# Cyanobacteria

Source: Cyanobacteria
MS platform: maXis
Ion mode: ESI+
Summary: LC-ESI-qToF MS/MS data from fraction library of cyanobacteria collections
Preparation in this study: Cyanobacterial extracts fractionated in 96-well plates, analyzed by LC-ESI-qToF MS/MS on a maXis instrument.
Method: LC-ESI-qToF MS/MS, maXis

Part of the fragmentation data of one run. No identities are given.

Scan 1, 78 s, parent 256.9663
No.	m/z	RelativeIntensity
1	89.943	7
2	105.066	8
3	113.045	8
4	123.962	9
5	132.960	7
6	133.097	7
7	133.913	9
8	134.957	23
9	135.086	7
10	135.929	7
11	135.959	17
12	162.946	9
13	162.966	7
14	164.926	8
15	170.085	7
16	172.947	8
17	178.947	100
18	179.963	12
19	180.089	8
20	181.985	9
21	191.969	7
22	196.957	11
23	197.956	7
24	197.976	10
25	199.973	8
26	201.168	9
27	209.187	7
28	212.965	11
29	214.908	8
30	219.932	8
31	236.974	7
32	239.145	7
33	239.927	8
34	242.896	8
35	255.175	10
36	256.963	14

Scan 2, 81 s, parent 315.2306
No.	m/z	RelativeIntensity
1	134.961	41
2	162.976	100
3	163.976	45
4	165.125	43
5	178.949	40
6	179.947	49
7	180.886	40
8	183.079	38
9	200.170	47
10	201.894	49
11	217.079	46
12	217.968	60
13	218.959	42
14	226.063	50
15	234.988	43
16	235.203	44
17	236.897	40
18	239.012	41
19	240.986	41
20	241.072	61
21	243.899	44
22	245.926	39
23	251.201	38
24	254.003	47
25	254.978	58
26	256.954	41
27	257.974	40
28	258.954	57
29	269.042	37
30	274.887	36
31	299.242	43
32	313.179	28
33	313.210	79
34	313.327	49

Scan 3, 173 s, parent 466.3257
No.	m/z	RelativeIntensity
1	147.114	14
2	148.129	9
3	179.078	9
4	180.950	8
5	182.047	8
6	205.034	8
7	207.108	8
8	215.200	8
9	220.099	8
10	225.163	11
11	227.138	13
12	231.176	9
13	277.189	8
14	281.040	8
15	285.078	8
16	296.193	9
17	297.110	8
18	297.228	10
19	313.179	8
20	319.242	11
21	334.978	8
22	337.251	29
23	338.253	17
24	355.976	8
25	357.104	8
26	390.151	8
27	412.283	100
28	413.286	37
29	430.294	69
30	431.297	26
31	432.297	9
32	433.012	8
33	448.304	38
34	449.310	26
35	450.302	16
36	464.184	10

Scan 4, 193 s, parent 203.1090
No.	m/z	RelativeIntensity
1	105.047	23
2	106.072	27
3	110.976	27
4	112.040	24
5	113.989	29
6	119.085	26
7	119.964	25
8	134.975	30
9	137.043	35
10	143.992	26
11	145.072	25
12	155.965	27
13	162.973	83
14	167.142	24
15	174.055	54
16	175.058	53
17	176.079	36
18	180.985	23
19	183.067	100
20	184.077	27
21	201.079	61

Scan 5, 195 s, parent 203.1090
No.	m/z	RelativeIntensity
1	77.930	47
2	107.087	51
3	121.105	60
4	124.997	49
5	128.978	55
6	131.081	53
7	134.995	57
8	137.054	40
9	138.969	43
10	141.072	55
11	143.041	56
12	143.108	44
13	145.069	47
14	145.119	47
15	147.080	46
16	155.146	42
17	156.069	54
18	161.054	39
19	161.079	53
20	162.974	79
21	163.004	39
22	163.077	60
23	164.964	44
24	165.023	48
25	165.148	43
26	173.055	45
27	175.047	48
28	175.145	39
29	177.073	57
30	179.001	44
31	183.071	100
32	184.996	59
33	189.126	44
34	191.085	58
35	195.034	60
36	201.075	85

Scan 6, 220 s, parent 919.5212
No.	m/z	RelativeIntensity
1	121.037	27
2	154.992	34
3	163.075	32
4	173.028	24
5	189.090	25
6	200.035	25
7	202.089	27
8	205.082	54
9	216.103	26
10	219.101	50
11	233.050	25
12	235.065	26
13	251.090	25
14	267.044	29
15	275.128	25
16	277.139	26
17	285.144	26
18	289.067	26
19	289.202	26
20	315.158	24
21	317.168	27
22	379.053	24
23	379.142	26
24	385.193	40
25	389.182	23
26	405.158	29
27	409.122	26
28	419.154	25
29	429.221	30
30	575.359	24
31	579.103	25
32	599.291	25
33	677.999	25
34	830.155	25
35	917.463	26
36	919.511	100

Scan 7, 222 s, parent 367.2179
No.	m/z	RelativeIntensity
1	81.916	4
2	107.970	8
3	119.091	4
4	135.074	4
5	147.121	4
6	151.041	4
7	165.057	4
8	167.894	4
9	174.100	4
10	179.103	4
11	195.100	10
12	205.121	19
13	207.099	100
14	208.104	6
15	220.097	4
16	220.121	4
17	221.114	26
18	222.089	4
19	222.125	4
20	235.138	4
21	241.134	4
22	245.119	4
23	261.111	7
24	262.117	4
25	265.102	5
26	279.118	23
27	280.127	7
28	281.173	8
29	291.158	6
30	307.150	4
31	317.209	6
32	318.218	5
33	333.203	49
34	334.206	11
35	349.197	5
36	365.285	7

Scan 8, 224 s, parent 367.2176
No.	m/z	RelativeIntensity
1	129.057	10
2	133.102	8
3	151.042	8
4	153.053	9
5	157.099	9
6	159.125	11
7	167.062	10
8	169.098	9
9	192.112	8
10	193.091	9
11	205.123	13
12	206.095	10
13	207.101	100
14	208.107	17
15	209.108	10
16	219.174	9
17	220.104	13
18	221.114	33
19	222.092	9
20	236.098	9
21	247.132	13
22	263.163	14
23	265.102	30
24	273.187	8
25	274.188	8
26	275.198	8
27	279.118	37
28	280.129	10
29	302.217	9
30	308.984	9
31	315.192	8
32	317.213	12
33	333.203	59
34	334.209	15
35	335.227	9
36	350.198	12

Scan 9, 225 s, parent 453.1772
No.	m/z	RelativeIntensity
1	72.900	63
2	107.052	100
3	126.101	67
4	151.041	62
5	153.058	64
6	167.000	79
7	167.106	60
8	179.145	67
9	202.027	64
10	211.066	73
11	213.042	63
12	222.169	68
13	228.010	68
14	229.069	59
15	230.079	74
16	231.058	59
17	231.104	59
18	235.160	64
19	236.940	59
20	239.142	62
21	245.078	64
22	251.141	68
23	261.036	68
24	275.023	64
25	289.075	100
26	293.132	62
27	298.912	66
28	347.188	75
29	367.186	70
30	368.186	66
31	376.307	68
32	379.108	59
33	381.188	63
34	413.271	59
35	419.493	63
36	436.202	62

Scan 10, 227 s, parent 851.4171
No.	m/z	RelativeIntensity
1	205.085	8
2	226.950	8
3	243.967	11
4	255.070	7
5	261.139	7
6	262.995	8
7	293.176	8
8	315.151	8
9	345.233	7
10	348.989	7
11	423.158	10
12	426.213	7
13	433.212	6
14	434.765	8
15	435.234	9
16	437.190	100
17	437.800	9
18	438.194	17
19	438.244	8
20	440.281	9
21	441.271	10
22	646.229	7
23	664.782	8
24	718.869	9
25	779.021	10
26	794.928	8
27	848.509	7
28	849.402	7

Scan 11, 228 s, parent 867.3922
No.	m/z	RelativeIntensity
1	122.105	5
2	176.155	5
3	181.100	6
4	193.087	5
5	239.148	4
6	274.106	5
7	301.179	5
8	319.149	5
9	329.168	4
10	359.092	5
11	377.176	6
12	398.194	5
13	437.195	9
14	438.178	5
15	453.166	100
16	453.233	5
17	453.397	7
18	454.167	43
19	455.171	17
20	456.166	6
21	458.229	4
22	459.193	5
23	470.741	5
24	481.201	4
25	499.139	5
26	573.161	5
27	632.956	5
28	673.425	5
29	728.006	4
30	735.349	5
31	863.433	4

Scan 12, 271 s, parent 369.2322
No.	m/z	RelativeIntensity
1	127.126	8
2	133.062	16
3	147.121	7
4	147.972	9
5	151.077	8
6	155.101	7
7	165.018	7
8	181.085	7
9	191.977	7
10	192.081	16
11	193.084	100
12	194.087	23
13	195.098	7
14	205.165	7
15	212.122	8
16	222.116	8
17	223.129	8
18	224.063	8
19	228.133	8
20	231.906	7
21	233.108	6
22	239.080	6
23	251.207	7
24	263.195	7
25	281.183	8
26	285.293	7
27	296.100	7
28	303.155	10
29	314.156	6
30	323.221	7
31	326.102	10
32	328.865	7
33	342.259	8
34	351.291	6
35	367.181	12
36	367.214	6

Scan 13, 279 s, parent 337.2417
No.	m/z	RelativeIntensity
1	112.973	44
2	118.092	48
3	122.068	50
4	123.977	46
5	124.990	50
6	125.086	43
7	131.088	71
8	133.096	40
9	160.070	47
10	173.133	50
11	183.101	49
12	191.184	50
13	199.048	52
14	199.149	44
15	201.171	54
16	203.141	48
17	211.141	40
18	213.882	43
19	224.069	41
20	229.063	43
21	241.054	40
22	250.029	42
23	251.105	44
24	253.119	51
25	255.074	49
26	258.278	100
27	281.173	70
28	293.224	46
29	297.108	48
30	301.232	43
31	302.692	61
32	317.874	42
33	321.168	51
34	321.272	44
35	335.215	67
36	335.258	50

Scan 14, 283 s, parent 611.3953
No.	m/z	RelativeIntensity
1	139.046	10
2	143.003	10
3	149.089	9
4	193.025	12
5	211.064	100
6	222.083	10
7	229.073	57
8	230.077	13
9	237.081	11
10	239.097	25
11	240.098	15
12	240.136	12
13	245.109	11
14	252.094	11
15	257.103	50
16	278.015	11
17	307.157	69
18	308.162	34
19	323.161	10
20	325.172	65
21	326.172	15
22	327.174	10
23	329.169	10
24	332.099	10
25	341.180	14
26	343.170	15
27	348.178	11
28	348.286	10
29	353.191	10
30	381.199	11
31	383.171	13
32	389.709	11
33	412.211	10
34	439.237	13
35	441.033	16
36	479.271	14

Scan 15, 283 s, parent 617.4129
No.	m/z	RelativeIntensity
1	116.994	8
2	145.025	10
3	159.085	6
4	175.031	5
5	187.067	5
6	211.062	5
7	217.080	9
8	221.138	6
9	231.103	5
10	245.111	5
11	257.109	17
12	263.088	5
13	277.089	5
14	285.141	5
15	286.147	7
16	309.220	7
17	311.150	5
18	312.186	5
19	313.169	18
20	314.179	5
21	325.172	8
22	326.292	6
23	330.917	6
24	331.138	6
25	331.184	100
26	332.139	6
27	332.187	24
28	333.184	7
29	335.262	6
30	372.209	6
31	391.270	5
32	398.238	6
33	405.154	5
34	447.952	6
35	581.342	6
36	614.328	5

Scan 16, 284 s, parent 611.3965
No.	m/z	RelativeIntensity
1	114.067	8
2	175.155	10
3	181.055	13
4	185.012	7
5	191.044	8
6	199.063	12
7	203.092	8
8	211.063	98
9	212.069	8
10	215.058	9
11	219.065	7
12	225.078	17
13	229.073	33
14	239.094	21
15	240.109	10
16	243.093	12
17	248.091	7
18	257.104	10
19	275.114	12
20	290.161	8
21	307.156	100
22	308.156	19
23	313.189	7
24	323.151	13
25	323.229	9
26	324.157	9
27	325.169	75
28	326.168	25
29	329.222	9
30	337.167	12
31	343.176	10
32	344.189	10
33	383.177	18
34	419.236	8
35	421.260	9
36	479.269	14

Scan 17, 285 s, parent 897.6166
No.	m/z	RelativeIntensity
1	181.052	11
2	185.047	6
3	211.064	100
4	212.068	8
5	225.078	5
6	229.074	37
7	230.081	9
8	239.093	18
9	247.084	8
10	257.107	13
11	307.157	81
12	308.156	24
13	311.143	6
14	313.169	7
15	323.150	10
16	325.169	65
17	326.170	15
18	331.184	26
19	343.178	18
20	344.185	8
21	353.162	6
22	383.176	17
23	384.177	6
24	479.266	36
25	480.273	9
26	481.265	6
27	493.283	6
28	497.277	6
29	507.303	5
30	575.359	11
31	576.357	5
32	611.384	100
33	612.385	40
34	613.390	11
35	615.369	7
36	617.394	8

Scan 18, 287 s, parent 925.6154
No.	m/z	RelativeIntensity
1	159.969	8
2	188.078	12
3	193.062	10
4	205.086	15
5	211.064	15
6	217.086	12
7	224.066	9
8	227.061	10
9	237.949	8
10	257.111	8
11	269.045	9
12	298.183	9
13	307.157	15
14	308.157	9
15	313.173	35
16	314.173	9
17	331.180	25
18	333.046	8
19	353.168	19
20	354.174	8
21	356.209	8
22	367.189	8
23	383.047	9
24	479.287	8
25	501.231	8
26	575.403	9
27	611.386	17
28	612.389	15
29	634.360	9
30	637.330	11
31	639.383	100
32	640.386	29
33	641.392	10
34	922.012	47
35	923.008	22
36	924.025	18

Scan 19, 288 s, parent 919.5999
No.	m/z	RelativeIntensity
1	72.915	21
2	179.969	23
3	213.112	19
4	229.075	19
5	231.036	21
6	239.059	18
7	251.053	19
8	257.163	23
9	273.145	19
10	285.142	21
11	297.125	22
12	329.143	23
13	331.199	19
14	345.124	19
15	347.158	33
16	383.183	19
17	387.179	18
18	397.777	22
19	405.157	63
20	406.155	26
21	411.130	22
22	461.003	21
23	489.255	19
24	501.251	100
25	502.248	19
26	537.927	19
27	543.968	18
28	546.296	18
29	571.200	23
30	597.348	23
31	633.366	100
32	634.370	49
33	638.270	19
34	639.374	35
35	677.982	25
36	697.330	23

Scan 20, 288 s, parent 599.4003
No.	m/z	RelativeIntensity
1	127.106	3
2	139.117	3
3	149.092	10
4	150.097	11
5	166.096	4
6	207.068	3
7	207.100	6
8	208.100	7
9	209.107	3
10	234.002	3
11	236.142	4
12	287.226	3
13	292.216	3
14	293.224	4
15	309.203	100
16	310.207	85
17	311.164	3
18	311.208	7
19	313.173	22
20	314.179	6
21	331.190	5
22	467.289	4

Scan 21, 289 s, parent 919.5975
No.	m/z	RelativeIntensity
1	143.968	19
2	188.073	19
3	192.974	17
4	197.032	17
5	201.047	21
6	211.060	17
7	217.078	32
8	227.064	17
9	250.057	19
10	264.080	21
11	305.075	17
12	313.171	26
13	323.112	21
14	331.180	19
15	347.119	18
16	347.153	55
17	353.178	19
18	363.147	21
19	375.142	18
20	384.158	17
21	386.181	17
22	391.141	25
23	401.155	21
24	405.159	36
25	406.205	18
26	421.681	17
27	501.246	65
28	502.247	33
29	531.199	20
30	633.367	100
31	634.371	36
32	635.369	22
33	638.371	17
34	639.387	73
35	645.339	19
36	723.374	19

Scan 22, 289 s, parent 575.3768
No.	m/z	RelativeIntensity
1	149.092	4
2	151.021	3
3	207.101	5
4	233.092	9
5	289.154	35
6	290.155	4
7	291.064	3
8	291.193	100
9	292.197	22
10	293.204	5
11	307.164	6
12	309.205	19
13	310.204	7

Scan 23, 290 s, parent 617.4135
No.	m/z	RelativeIntensity
1	187.075	3
2	215.059	5
3	217.079	10
4	229.082	15
5	313.177	14
6	331.185	100
7	332.190	23
8	333.191	4

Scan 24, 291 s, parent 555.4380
No.	m/z	RelativeIntensity
1	95.089	18
2	107.086	15
3	109.106	12
4	121.099	16
5	125.099	22
6	139.113	26
7	153.088	19
8	154.101	14
9	155.107	62
10	157.091	12
11	165.131	14
12	183.139	16
13	185.115	21
14	203.186	15
15	209.153	22
16	221.058	12
17	231.213	16
18	235.205	17
19	250.070	13
20	251.200	100
21	252.206	19
22	267.198	19
23	269.208	68
24	289.142	25
25	291.194	61
26	303.218	16
27	308.173	16
28	309.198	14
29	336.156	13
30	365.316	14
31	410.315	13
32	419.310	17
33	422.339	13
34	438.333	14
35	441.324	25
36	442.329	14

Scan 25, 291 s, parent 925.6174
No.	m/z	RelativeIntensity
1	188.076	4
2	189.084	7
3	195.102	6
4	203.065	5
5	205.079	6
6	217.080	14
7	228.067	3
8	229.080	13
9	230.081	3
10	284.061	4
11	307.156	8
12	313.176	30
13	314.176	13
14	325.167	4
15	331.185	25
16	332.189	4
17	353.166	13
18	354.170	4
19	358.155	5
20	406.174	3
21	411.172	4
22	465.291	4
23	474.112	3
24	537.276	5
25	575.361	3
26	611.385	9
27	635.395	4
28	637.344	4
29	639.383	100
30	640.383	31
31	641.390	13
32	643.355	4
33	645.406	4
34	922.007	16
35	923.012	9
36	924.010	5

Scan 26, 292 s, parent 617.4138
No.	m/z	RelativeIntensity
1	145.024	5
2	215.053	3
3	217.080	6
4	229.081	16
5	230.083	4
6	313.173	11
7	331.186	100
8	332.189	23

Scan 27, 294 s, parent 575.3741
No.	m/z	RelativeIntensity
1	207.098	5
2	211.066	4
3	289.154	4
4	291.193	100
5	292.196	18
6	293.209	3
7	307.146	5
8	309.203	16

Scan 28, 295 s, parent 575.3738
No.	m/z	RelativeIntensity
1	207.098	7
2	291.193	100
3	292.196	23
4	293.201	5
5	307.132	4
6	309.201	13
7	310.201	4

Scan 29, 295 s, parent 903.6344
No.	m/z	RelativeIntensity
1	85.074	4
2	145.021	4
3	188.076	4
4	200.079	6
5	211.067	4
6	212.066	6
7	215.056	8
8	217.080	23
9	219.097	5
10	229.080	60
11	233.065	4
12	252.180	4
13	307.160	11
14	308.163	10
15	310.162	4
16	313.171	48
17	326.172	10
18	329.169	4
19	331.185	100
20	332.188	11
21	333.187	4
22	389.177	5
23	473.310	4
24	476.116	4
25	479.258	4
26	481.281	6
27	501.236	9
28	515.280	4
29	597.339	6
30	615.344	5
31	616.354	6
32	617.402	64
33	618.410	18
34	619.407	5
35	619.448	4
36	621.379	8

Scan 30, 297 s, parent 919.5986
No.	m/z	RelativeIntensity
1	116.994	13
2	189.002	12
3	211.059	13
4	223.072	15
5	229.081	30
6	251.059	14
7	258.029	12
8	313.173	19
9	314.170	12
10	326.128	13
11	327.124	12
12	331.186	17
13	343.180	14
14	345.170	13
15	347.160	22
16	349.165	13
17	352.183	13
18	353.185	22
19	402.119	13
20	405.153	29
21	406.171	13
22	417.153	15
23	445.157	14
24	466.726	12
25	479.287	15
26	501.247	41
27	502.256	20
28	513.246	20
29	519.252	20
30	633.363	100
31	634.367	73
32	635.372	22
33	636.371	13
34	639.379	95
35	775.953	13
36	917.488	15
